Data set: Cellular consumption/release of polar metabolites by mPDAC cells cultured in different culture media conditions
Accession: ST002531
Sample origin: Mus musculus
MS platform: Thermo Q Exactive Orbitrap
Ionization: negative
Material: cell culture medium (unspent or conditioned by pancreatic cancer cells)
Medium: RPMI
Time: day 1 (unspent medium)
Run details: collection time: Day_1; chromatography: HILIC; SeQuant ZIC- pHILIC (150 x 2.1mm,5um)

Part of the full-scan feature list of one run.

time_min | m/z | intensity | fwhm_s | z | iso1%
3.44 | 163.989 | 2.0e4 | 104 | - | -
3.44 | 159.472 | 1.8e4 | 68 | - | -
3.46 | 163.114 | 1.4e5 | 28 | 1 | 14
3.46 | 154.089 | 1.3e5 | 10 | - | -
3.46 | 125.901 | 2.8e4 | 4 | - | -
3.46 | 241.074 | 2.4e4 | 8 | - | -
3.46 | 171.013 | 2.0e4 | 5 | - | -
3.46 | 235.123 | 1.9e4 | 16 | - | -
3.46 | 311.298 | 1.8e4 | 8 | - | -
3.46 | 177.094 | 1.8e4 | 29 | - | -
3.46 | 192.983 | 1.7e4 | 44 | - | -
3.48 | 115.077 | 9.9e4 | 7 | - | -
3.48 | 75.018 | 3.5e4 | 17 | - | -
3.48 | 149.062 | 2.6e4 | 6 | - | -
3.48 | 340.994 | 2.2e4 | 34 | - | -
3.48 | 110.026 | 2.0e4 | 25 | - | -
3.50 | 372.159 | 4.5e4 | 6 | - | -
3.50 | 285.128 | 3.6e4 | 6 | - | -
3.50 | 131.072 | 2.2e4 | 7 | - | -
3.50 | 144.112 | 1.9e4 | 12 | - | -
3.52 | 135.046 | 2.2e5 | 6 | - | -
3.52 | 164.048 | 1.4e5 | 5 | - | -
3.52 | 307.122 | 1.2e5 | 6 | - | -
3.52 | 192.068 | 6.9e4 | 6 | - | -
3.52 | 101.062 | 5.0e4 | 7 | - | -
3.52 | 171.068 | 4.2e4 | 8 | - | -
3.52 | 393.044 | 2.9e4 | 6 | - | -
3.52 | 172.099 | 2.9e4 | 7 | - | -
3.52 | 199.027 | 2.8e4 | 6 | - | -
3.52 | 157.088 | 2.5e4 | 11 | - | -
3.52 | 112.986 | 2.2e4 | 27 | - | -
3.52 | 204.045 | 2.2e4 | 5 | - | -
3.52 | 187.063 | 2.1e4 | 7 | - | -
3.52 | 226.019 | 2.1e4 | 7 | - | -
3.52 | 101.036 | 2.0e4 | 7 | - | -
3.52 | 246.963 | 1.7e4 | 7 | - | -
3.54 | 545.028 | 1.4e5 | 10 | 1 | 30
3.54 | 158.083 | 9.6e4 | 7 | - | -
3.54 | 164.901 | 5.1e4 | 7 | - | -
3.54 | 133.088 | 4.7e4 | 6 | - | -
3.54 | 165.051 | 3.6e4 | 7 | - | -
3.54 | 178.967 | 3.3e4 | 8 | - | -
3.54 | 157.052 | 3.3e4 | 8 | - | -
3.54 | 137.968 | 2.9e4 | 10 | - | -
3.54 | 192.992 | 2.8e4 | 6 | - | -
3.54 | 143.072 | 2.8e4 | 7 | - | -
3.54 | 123.057 | 2.6e4 | 6 | - | -
3.54 | 209.047 | 2.5e4 | 6 | - | -
3.54 | 126.058 | 2.1e4 | 5 | - | -
3.54 | 185.047 | 2.0e4 | 14 | - | -
3.54 | 185.083 | 1.7e4 | 35 | - | -
3.56 | 162.904 | 7.0e4 | 7 | - | -
3.56 | 133.993 | 4.8e4 | 7 | - | -
3.56 | 194.078 | 3.3e4 | 8 | - | -
3.56 | 180.070 | 3.2e4 | 20 | - | -
3.56 | 215.116 | 2.7e4 | 6 | - | -
3.56 | 149.002 | 2.3e4 | 7 | - | -
3.56 | 171.104 | 2.1e4 | 52 | - | -
3.56 | 159.590 | 1.8e4 | 89 | - | -
3.58 | 142.959 | 2.6e4 | 8 | - | -
3.58 | 144.047 | 2.1e4 | 8 | - | -
3.58 | 379.912 | 1.9e4 | 30 | - | -
3.58 | 193.053 | 1.7e4 | 5 | - | -
3.60 | 127.898 | 9.4e4 | 22 | - | -
3.60 | 188.037 | 9.3e4 | 8 | - | -
3.60 | 150.067 | 3.9e4 | 8 | - | -
3.60 | 638.119 | 3.0e4 | 16 | - | -
3.60 | 293.109 | 3.0e4 | 13 | - | -
3.60 | 368.024 | 2.0e4 | 7 | - | -
3.60 | 137.988 | 1.9e4 | 33 | - | -
3.60 | 662.399 | 1.9e4 | 19 | - | -
3.62 | 130.932 | 6.1e4 | 23 | - | -
3.62 | 132.930 | 4.5e4 | 17 | - | -
3.64 | 107.935 | 1.5e5 | 17 | - | -
3.64 | 114.937 | 1.2e5 | 17 | - | -
3.64 | 203.836 | 6.2e4 | 12 | - | -
3.64 | 116.935 | 5.3e4 | 19 | - | -
3.64 | 198.867 | 4.2e4 | 10 | - | -
3.64 | 207.109 | 2.6e4 | 10 | - | -
3.64 | 207.832 | 2.4e4 | 13 | - | -
3.64 | 104.004 | 2.2e4 | 29 | - | -
3.64 | 337.909 | 1.8e4 | 10 | - | -
3.64 | 122.073 | 1.8e4 | 10 | - | -
3.64 | 199.956 | 1.7e4 | 17 | - | -
3.66 | 143.917 | 2.2e5 | 22 | - | -
3.66 | 194.870 | 1.9e5 | 12 | - | -
3.66 | 196.868 | 1.6e5 | 11 | - | -
3.66 | 125.901 | 1.1e5 | 17 | - | -
3.66 | 214.834 | 9.3e4 | 12 | - | -
3.66 | 205.834 | 6.9e4 | 12 | - | -
3.66 | 169.851 | 5.2e4 | 22 | - | -
3.66 | 167.853 | 4.4e4 | 13 | - | -
3.66 | 173.047 | 1.8e4 | 34 | - | -
3.66 | 136.045 | 1.7e4 | 31 | - | -
3.68 | 212.836 | 8.0e4 | 12 | - | -
3.68 | 75.012 | 6.4e4 | 7 | - | -
3.68 | 195.062 | 5.4e4 | 12 | - | -
3.68 | 216.832 | 4.5e4 | 12 | - | -
3.68 | 144.917 | 3.2e4 | 12 | - | -
3.68 | 114.903 | 2.8e4 | 18 | - | -
3.68 | 865.183 | 2.1e4 | 42 | - | -
3.70 | 187.907 | 3.4e4 | 20 | - | -
3.70 | 159.535 | 3.2e4 | 8 | - | -
3.70 | 134.866 | 2.8e4 | 19 | - | -
3.70 | 605.998 | 2.0e4 | 16 | - | -
3.72 | 176.022 | 1.3e5 | 13 | 2 | 30
3.72 | 375.034 | 1.0e5 | 14 | - | -
3.72 | 141.925 | 2.8e4 | 12 | - | -
3.72 | 415.027 | 2.6e4 | 10 | - | -
3.72 | 729.094 | 2.5e4 | 6 | - | -
3.74 | 206.050 | 4.4e4 | 10 | - | -
3.74 | 132.869 | 3.8e4 | 18 | - | -
3.74 | 229.041 | 3.0e4 | 12 | - | -
3.74 | 553.804 | 2.3e4 | 8 | - | -
3.74 | 352.044 | 2.0e4 | 17 | - | -
3.74 | 88.264 | 1.8e4 | 13 | - | -
3.76 | 604.996 | 6.6e4 | 17 | - | -
3.76 | 242.015 | 6.2e4 | 12 | - | -
3.76 | 613.734 | 2.3e4 | 15 | - | -
3.76 | 341.000 | 1.7e4 | 19 | - | -
3.78 | 376.037 | 2.1e4 | 11 | - | -
3.78 | 231.991 | 2.0e4 | 18 | - | -
3.80 | 101.025 | 4.0e4 | 15 | - | -
3.82 | 159.530 | 3.7e4 | 15 | - | -
3.82 | 300.955 | 2.8e4 | 11 | - | -
3.82 | 638.107 | 2.6e4 | 15 | - | -
3.82 | 376.937 | 2.2e4 | 10 | - | -
3.82 | 145.052 | 2.0e4 | 57 | - | -
3.82 | 130.088 | 2.0e4 | 21 | - | -
3.85 | 75.012 | 4.6e4 | 6 | - | -
3.85 | 126.988 | 2.9e4 | 9 | - | -
3.85 | 176.040 | 2.7e4 | 15 | - | -
3.85 | 553.842 | 2.1e4 | 11 | - | -
3.87 | 298.959 | 1.2e5 | 11 | - | -
3.89 | 77.015 | 6.6e4 | 17 | - | -
3.89 | 160.951 | 2.4e4 | 46 | - | -
3.89 | 176.896 | 2.0e4 | 142 | - | -
3.91 | 76.971 | 1.3e5 | 19 | - | -
3.91 | 141.925 | 3.1e4 | 9 | - | -
3.91 | 205.093 | 2.5e4 | 13 | - | -
3.91 | 335.036 | 2.2e4 | 5 | - | -
3.91 | 123.057 | 1.9e4 | 21 | - | -
3.93 | 357.034 | 4.8e4 | 14 | - | -
3.93 | 99.926 | 2.3e4 | 18 | - | -
3.95 | 379.146 | 3.0e4 | 11 | - | -
3.95 | 117.057 | 2.7e4 | 14 | - | -
3.97 | 139.077 | 3.7e4 | 14 | - | -
3.97 | 130.932 | 1.9e4 | 28 | - | -
4.01 | 159.530 | 3.3e4 | 29 | - | -
4.01 | 424.009 | 2.7e4 | 10 | - | -
4.03 | 147.031 | 5.9e4 | 12 | - | -
4.03 | 94.978 | 3.2e4 | 6 | - | -
4.03 | 638.118 | 2.9e4 | 12 | - | -
4.03 | 128.998 | 2.7e4 | 36 | - | -
4.03 | 553.802 | 1.9e4 | 6 | - | -
4.05 | 345.129 | 1.9e4 | 10 | - | -
4.05 | 502.850 | 1.9e4 | 37 | - | -
4.07 | 267.093 | 2.2e5 | 14 | - | -
4.07 | 159.067 | 3.6e4 | 23 | - | -
4.07 | 85.013 | 3.2e4 | 11 | - | -
4.07 | 368.031 | 3.1e4 | 14 | - | -
4.07 | 446.009 | 2.1e4 | 13 | - | -
4.07 | 236.099 | 1.8e4 | 12 | - | -
4.09 | 350.020 | 7.8e4 | 12 | - | -
4.09 | 192.090 | 4.2e4 | 13 | - | -
4.09 | 150.057 | 4.2e4 | 14 | - | -
4.09 | 138.068 | 3.3e4 | 16 | - | -
4.09 | 138.057 | 2.6e4 | 11 | - | -
4.09 | 138.040 | 2.6e4 | 12 | - | -
4.11 | 133.043 | 2.8e4 | 10 | - | -
4.11 | 349.024 | 2.2e4 | 10 | - | -
4.11 | 427.998 | 1.9e4 | 12 | - | -
4.11 | 104.004 | 1.8e4 | 7 | - | -
4.13 | 268.096 | 3.3e4 | 19 | - | -
4.15 | 159.533 | 3.0e4 | 16 | - | -
4.15 | 137.992 | 2.8e4 | 8 | - | -
4.15 | 340.998 | 2.0e4 | 23 | - | -
4.17 | 193.102 | 3.2e4 | 12 | - | -
4.17 | 213.014 | 3.1e4 | 28 | - | -
4.17 | 151.008 | 2.2e4 | 11 | - | -
4.19 | 144.068 | 2.4e4 | 17 | - | -
4.21 | 119.977 | 2.4e4 | 8 | - | -
4.21 | 638.106 | 2.4e4 | 10 | - | -
4.23 | 255.090 | 3.2e4 | 17 | - | -
4.23 | 159.526 | 3.0e4 | 7 | - | -
4.23 | 307.959 | 2.8e4 | 11 | - | -
4.23 | 436.861 | 2.0e4 | 77 | - | -
4.25 | 523.379 | 1.9e4 | 17 | - | -
4.25 | 199.956 | 1.8e4 | 36 | - | -
4.27 | 163.091 | 3.6e4 | 15 | - | -
4.29 | 177.093 | 1.8e4 | 28 | - | -
4.31 | 194.047 | 6.6e4 | 13 | - | -
4.31 | 115.004 | 3.5e4 | 29 | - | -
4.33 | 94.984 | 3.7e4 | 23 | - | -
4.33 | 540.835 | 1.9e4 | 88 | - | -
4.33 | 83.037 | 1.8e4 | 56 | - | -
4.35 | 76.971 | 1.4e5 | 16 | - | -
4.35 | 298.916 | 8.2e4 | 166 | - | -
4.35 | 638.121 | 2.6e4 | 18 | - | -
4.35 | 424.016 | 2.3e4 | 7 | - | -
4.35 | 125.902 | 2.2e4 | 12 | - | -
4.37 | 126.954 | 3.8e4 | 12 | - | -
4.37 | 115.034 | 3.2e4 | 12 | - | -
4.37 | 175.026 | 3.0e4 | 30 | - | -
4.37 | 255.994 | 2.1e4 | 11 | - | -
4.37 | 376.860 | 1.9e4 | 13 | - | -
4.37 | 100.005 | 1.7e4 | 25 | - | -
4.39 | 357.104 | 3.4e4 | 15 | - | -
4.39 | 115.004 | 3.2e4 | 13 | - | -
4.39 | 145.985 | 2.4e4 | 68 | - | -
4.41 | 277.933 | 1.9e4 | 57 | - | -
4.43 | 212.004 | 6.3e4 | 15 | - | -
4.43 | 177.042 | 2.1e4 | 17 | - | -
4.43 | 116.960 | 2.1e4 | 48 | - | -
4.43 | 167.067 | 2.0e4 | 15 | - | -
4.43 | 294.399 | 1.7e4 | 25 | - | -
4.45 | 76.971 | 1.3e5 | 12 | - | -
4.45 | 94.973 | 1.9e4 | 15 | - | -
4.47 | 338.898 | 2.1e4 | 56 | - | -
4.49 | 204.068 | 2.1e5 | 15 | 1 | 17
4.49 | 281.110 | 6.8e4 | 18 | - | -
4.49 | 122.968 | 6.5e4 | 268 | - | -
4.49 | 136.992 | 2.4e4 | 15 | - | -
4.49 | 104.004 | 1.9e4 | 25 | - | -
4.49 | 480.868 | 1.7e4 | 115 | - | -
4.49 | 474.846 | 1.7e4 | 10 | - | -
4.53 | 144.050 | 1.9e5 | 17 | - | -
4.53 | 220.938 | 4.0e4 | 100 | - | -
4.55 | 181.102 | 1.6e5 | 15 | - | -
4.55 | 188.067 | 3.1e4 | 21 | - | -
4.55 | 376.894 | 2.0e4 | 134 | - | -
4.57 | 115.041 | 4.6e4 | 24 | - | -
4.57 | 355.068 | 2.0e4 | 18 | - | -
4.57 | 513.168 | 2.0e4 | 35 | - | -
4.59 | 276.934 | 7.7e4 | 233 | - | -
4.59 | 337.901 | 3.1e4 | 34 | - | -
4.59 | 179.036 | 2.7e4 | 21 | - | -
4.61 | 297.919 | 2.7e4 | 38 | - | -
4.63 | 638.114 | 2.8e4 | 12 | - | -
4.63 | 292.893 | 1.7e4 | 36 | - | -
4.65 | 415.981 | 4.4e4 | 12 | - | -
4.65 | 159.531 | 3.1e4 | 18 | - | -
4.65 | 186.042 | 2.4e4 | 13 | - | -
4.67 | 115.004 | 4.1e4 | 32 | - | -
4.67 | 440.876 | 2.6e4 | 15 | - | -
4.67 | 343.066 | 2.0e4 | 11 | - | -
4.67 | 159.470 | 1.7e4 | 44 | - | -
4.69 | 222.079 | 6.8e4 | 13 | - | -
4.69 | 294.906 | 2.3e4 | 21 | - | -
4.71 | 553.802 | 2.0e4 | 7 | - | -
4.71 | 662.398 | 1.8e4 | 33 | - | -
4.71 | 129.093 | 1.8e4 | 63 | - | -
4.73 | 335.905 | 3.2e4 | 47 | - | -
4.73 | 116.026 | 2.0e4 | 15 | - | -
4.75 | 184.969 | 4.7e4 | 148 | - | -
4.75 | 638.099 | 2.6e4 | 7 | - | -
4.75 | 330.864 | 2.2e4 | 13 | - | -
4.75 | 104.004 | 2.0e4 | 6 | - | -
4.77 | 358.883 | 3.8e4 | 73 | - | -
4.77 | 393.996 | 2.1e4 | 12 | - | -
4.77 | 474.846 | 1.9e4 | 11 | - | -
4.79 | 76.971 | 1.3e5 | 8 | - | -
4.79 | 242.963 | 2.8e4 | 46 | - | -
4.79 | 137.968 | 2.0e4 | 73 | - | -
4.79 | 379.912 | 1.7e4 | 48 | - | -
4.81 | 118.034 | 6.9e4 | 13 | - | -
4.81 | 228.934 | 4.7e4 | 142 | - | -
4.83 | 96.978 | 1.4e5 | 91 | - | -
4.83 | 141.925 | 4.0e4 | 60 | - | -
4.83 | 115.921 | 2.8e4 | 18 | - | -
4.83 | 280.117 | 2.6e4 | 17 | - | -
4.83 | 424.047 | 2.6e4 | 8 | - | -
4.83 | 253.077 | 2.0e4 | 15 | - | -
4.85 | 336.901 | 1.0e5 | 89 | - | -
4.85 | 166.959 | 6.4e4 | 147 | - | -
4.85 | 389.094 | 3.7e4 | 21 | - | -
4.85 | 137.942 | 3.1e4 | 42 | - | -
4.85 | 192.035 | 2.9e4 | 34 | - | -
4.85 | 292.142 | 1.9e4 | 23 | - | -
4.85 | 114.020 | 1.7e4 | 75 | - | -
4.85 | 130.088 | 1.7e4 | 18 | - | -
4.87 | 90.019 | 2.0e5 | 13 | - | -
4.87 | 220.104 | 2.0e4 | 15 | - | -
4.87 | 553.859 | 1.9e4 | 7 | - | -
4.87 | 380.865 | 1.7e4 | 15 | - | -
4.89 | 87.009 | 4.2e4 | 34 | - | -
4.91 | 420.858 | 1.9e4 | 31 | - | -
4.93 | 94.990 | 1.9e4 | 52 | - | -
4.93 | 396.868 | 1.7e4 | 52 | - | -
4.95 | 177.042 | 6.0e4 | 19 | - | -
4.95 | 299.916 | 1.9e4 | 99 | - | -
4.95 | 159.583 | 1.9e4 | 11 | - | -
4.95 | 260.930 | 1.7e4 | 22 | - | -
4.99 | 267.093 | 4.4e4 | 18 | - | -
4.99 | 286.940 | 2.2e4 | 8 | - | -
5.01 | 284.943 | 1.5e5 | 12 | - | -
5.01 | 362.921 | 4.7e4 | 10 | - | -
5.01 | 285.943 | 1.8e4 | 12 | - | -
5.01 | 123.057 | 1.7e4 | 90 | - | -
5.03 | 185.014 | 6.6e4 | 16 | - | -
5.03 | 142.052 | 4.3e4 | 17 | - | -
5.03 | 89.025 | 4.2e4 | 22 | - | -
5.03 | 159.523 | 3.3e4 | 27 | - | -
5.03 | 94.972 | 1.9e4 | 16 | - | -
5.05 | 112.972 | 3.0e4 | 13 | - | -
5.05 | 115.922 | 2.6e4 | 27 | - | -
5.05 | 424.014 | 2.6e4 | 5 | - | -
5.07 | 450.986 | 2.9e4 | 19 | - | -
5.07 | 523.373 | 1.8e4 | 51 | - | -
5.12 | 277.020 | 9.5e4 | 19 | - | -
5.12 | 166.959 | 6.2e4 | 117 | - | -
5.12 | 94.984 | 3.7e4 | 30 | - | -
5.12 | 206.952 | 2.3e4 | 49 | - | -
5.12 | 177.094 | 1.7e4 | 28 | - | -
5.14 | 275.937 | 2.8e4 | 10 | - | -
5.14 | 104.004 | 2.3e4 | 18 | - | -
5.14 | 281.101 | 1.7e4 | 12 | - | -
5.14 | 116.074 | 1.7e4 | 11 | - | -
5.16 | 322.080 | 3.2e4 | 18 | - | -
5.16 | 226.132 | 2.2e4 | 8 | - | -
5.18 | 392.072 | 7.9e4 | 17 | 1 | 21
5.18 | 400.058 | 5.3e4 | 14 | - | -
5.18 | 401.102 | 3.9e4 | 16 | - | -
5.18 | 500.093 | 3.2e4 | 17 | 1 | 31
5.18 | 236.095 | 2.6e4 | 25 | - | -
5.18 | 331.110 | 1.8e4 | 17 | - | -
5.18 | 409.088 | 1.8e4 | 13 | - | -
5.20 | 148.045 | 2.6e4 | 12 | - | -
5.22 | 398.876 | 2.5e4 | 62 | - | -
5.22 | 277.933 | 1.8e4 | 75 | - | -
5.24 | 134.037 | 6.6e4 | 16 | - | -
5.24 | 149.048 | 5.5e4 | 13 | - | -
5.24 | 94.978 | 4.1e4 | 23 | - | -
5.24 | 280.905 | 1.7e4 | 31 | - | -
5.26 | 93.010 | 2.2e4 | 16 | - | -
5.28 | 96.978 | 1.5e5 | 30 | - | -
5.28 | 243.083 | 1.5e5 | 18 | - | -
5.28 | 76.971 | 1.3e5 | 19 | - | -
5.28 | 94.984 | 4.5e4 | 24 | - | -
5.28 | 327.130 | 4.0e4 | 22 | - | -
5.28 | 94.973 | 2.3e4 | 22 | - | -
5.28 | 335.053 | 1.9e4 | 10 | - | -
5.30 | 417.049 | 4.3e4 | 16 | - | -
5.30 | 90.972 | 1.7e4 | 12 | - | -
5.32 | 145.025 | 6.9e4 | 19 | - | -
5.32 | 334.899 | 5.5e4 | 14 | - | -
5.32 | 130.052 | 2.5e4 | 37 | - | -
5.34 | 141.925 | 4.0e4 | 50 | - | -
5.34 | 257.921 | 3.1e4 | 16 | - | -
5.34 | 159.524 | 3.1e4 | 16 | - | -
5.34 | 152.048 | 1.9e4 | 23 | - | -
5.34 | 340.996 | 1.7e4 | 29 | - | -
5.36 | 84.952 | 1.1e5 | 13 | - | -
5.37 | 164.065 | 2.7e4 | 13 | - | -
5.37 | 244.086 | 2.0e4 | 18 | - | -
5.39 | 164.080 | 3.8e4 | 12 | - | -
5.39 | 638.099 | 2.8e4 | 23 | - | -
5.39 | 263.999 | 2.6e4 | 17 | - | -
5.39 | 865.163 | 1.8e4 | 18 | - | -
5.41 | 76.971 | 1.5e5 | 10 | - | -
5.41 | 153.087 | 6.6e4 | 13 | - | -
5.41 | 77.015 | 6.4e4 | 17 | - | -
5.41 | 115.004 | 3.4e4 | 26 | - | -
5.41 | 148.063 | 1.9e4 | 19 | - | -
5.43 | 173.103 | 6.7e4 | 16 | - | -
5.43 | 148.008 | 3.7e4 | 16 | - | -
5.43 | 159.068 | 1.9e4 | 8 | - | -
5.43 | 159.584 | 1.9e4 | 29 | - | -
5.43 | 329.153 | 1.9e4 | 7 | - | -
5.45 | 147.046 | 8.7e4 | 16 | - | -
5.45 | 351.135 | 3.1e4 | 17 | - | -
5.45 | 348.973 | 2.6e4 | 13 | - | -
5.45 | 248.056 | 2.5e4 | 13 | - | -
5.45 | 140.979 | 2.0e4 | 44 | - | -
5.47 | 133.062 | 9.4e4 | 17 | - | -
5.47 | 170.033 | 3.7e4 | 14 | - | -
5.47 | 204.066 | 2.6e4 | 20 | - | -
5.49 | 135.069 | 1.2e5 | 17 | - | -
5.49 | 260.061 | 8.7e4 | 19 | - | -
5.49 | 416.017 | 4.6e4 | 19 | - | -
5.49 | 166.019 | 1.7e4 | 17 | - | -
5.51 | 182.961 | 2.4e4 | 10 | - | -
5.53 | 265.077 | 4.7e4 | 23 | - | -
5.53 | 115.004 | 3.2e4 | 8 | - | -
5.53 | 104.004 | 2.0e4 | 8 | - | -
5.53 | 190.019 | 2.0e4 | 20 | - | -
5.53 | 100.934 | 1.7e4 | 18 | - | -
5.55 | 80.917 | 4.0e4 | 11 | - | -
5.55 | 137.987 | 2.9e4 | 17 | - | -
5.55 | 179.086 | 2.6e4 | 24 | - | -
5.55 | 227.131 | 2.1e4 | 44 | - | -
5.57 | 80.012 | 9.1e4 | 152 | - | -
5.57 | 253.077 | 2.1e4 | 16 | - | -
5.57 | 93.010 | 1.8e4 | 14 | - | -
5.59 | 181.052 | 4.2e4 | 13 | - | -
5.59 | 159.525 | 3.2e4 | 24 | - | -
5.59 | 233.976 | 2.4e4 | 38 | - | -
5.59 | 662.407 | 2.2e4 | 20 | - | -
5.61 | 192.034 | 2.3e4 | 19 | - | -
5.61 | 221.156 | 2.0e4 | 50 | - | -
